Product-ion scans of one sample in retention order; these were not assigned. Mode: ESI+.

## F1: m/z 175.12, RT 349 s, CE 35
-----
60.08; 0.527
70.09; 0.065
72.18; 0.022
112.17; 0.057
114.12; 0.033
115.12; 0.031
116.06; 0.562
117.20; 0.032
130.07; 0.363
131.13; 0.023
140.16; 0.028
157.08; 0.679
158.08; 1.000
159.18; 0.061
-----

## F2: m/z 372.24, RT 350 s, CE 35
-----
154.20; 0.118
155.25; 0.013
156.21; 0.018
198.15; 1.000
199.20; 0.083
245.20; 0.022
-----

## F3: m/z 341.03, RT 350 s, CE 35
-----
209.04; 1.000
250.19; 0.020
251.23; 0.011
322.17; 0.011
324.24; 0.024
-----

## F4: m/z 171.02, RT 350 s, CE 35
-----
72.00; 0.088
84.29; 0.011
85.18; 0.021
89.10; 0.053
109.18; 0.088
117.23; 0.010
124.06; 0.319
145.14; 0.018
152.33; 0.156
153.13; 0.517
154.15; 1.000
155.21; 0.033
-----

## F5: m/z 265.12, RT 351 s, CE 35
-----
133.12; 1.000
-----

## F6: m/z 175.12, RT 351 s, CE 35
-----
60.04; 0.459
70.04; 0.086
72.14; 0.020
112.09; 0.066
114.15; 0.027
116.12; 0.522
117.19; 0.042
130.17; 0.374
131.16; 0.031
140.12; 0.024
141.08; 0.014
157.20; 0.598
158.15; 1.000
159.20; 0.069
-----

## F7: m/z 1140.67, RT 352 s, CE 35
-----
1010.60; 0.040
1011.73; 0.027
1053.71; 0.021
1054.71; 0.021
1067.81; 0.013
1081.62; 1.000
1082.67; 0.620
1083.67; 0.191
1084.67; 0.053
1111.72; 0.020
1121.60; 0.409
1122.66; 0.189
1123.79; 0.096
1124.81; 0.020
-----

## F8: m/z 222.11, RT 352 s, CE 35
-----
133.04; 1.000
163.01; 0.066
-----

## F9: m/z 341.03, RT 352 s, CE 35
-----
184.20; 0.018
185.20; 0.018
193.96; 0.016
209.13; 1.000
249.30; 0.020
250.20; 0.067
251.21; 0.055
274.12; 0.025
280.19; 0.012
322.08; 0.034
323.13; 0.015
324.29; 0.057
-----

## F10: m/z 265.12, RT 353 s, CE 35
-----
87.11; 0.011
133.05; 1.000
-----

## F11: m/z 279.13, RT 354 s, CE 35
-----
130.00; 0.011
147.11; 1.000
148.21; 0.011
149.15; 0.019
204.99; 0.021
260.09; 0.011
261.13; 0.011
-----

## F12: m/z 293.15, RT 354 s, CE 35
-----
130.08; 0.050
147.06; 1.000
273.18; 0.012
274.22; 0.022
-----

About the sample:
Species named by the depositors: Glycine max
Mass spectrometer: LTQ-FT (Thermo Fisher Scientific)
Sample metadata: organism: Glycine max; tissue: green seed; cultivar: Tanbakuro
Dataset: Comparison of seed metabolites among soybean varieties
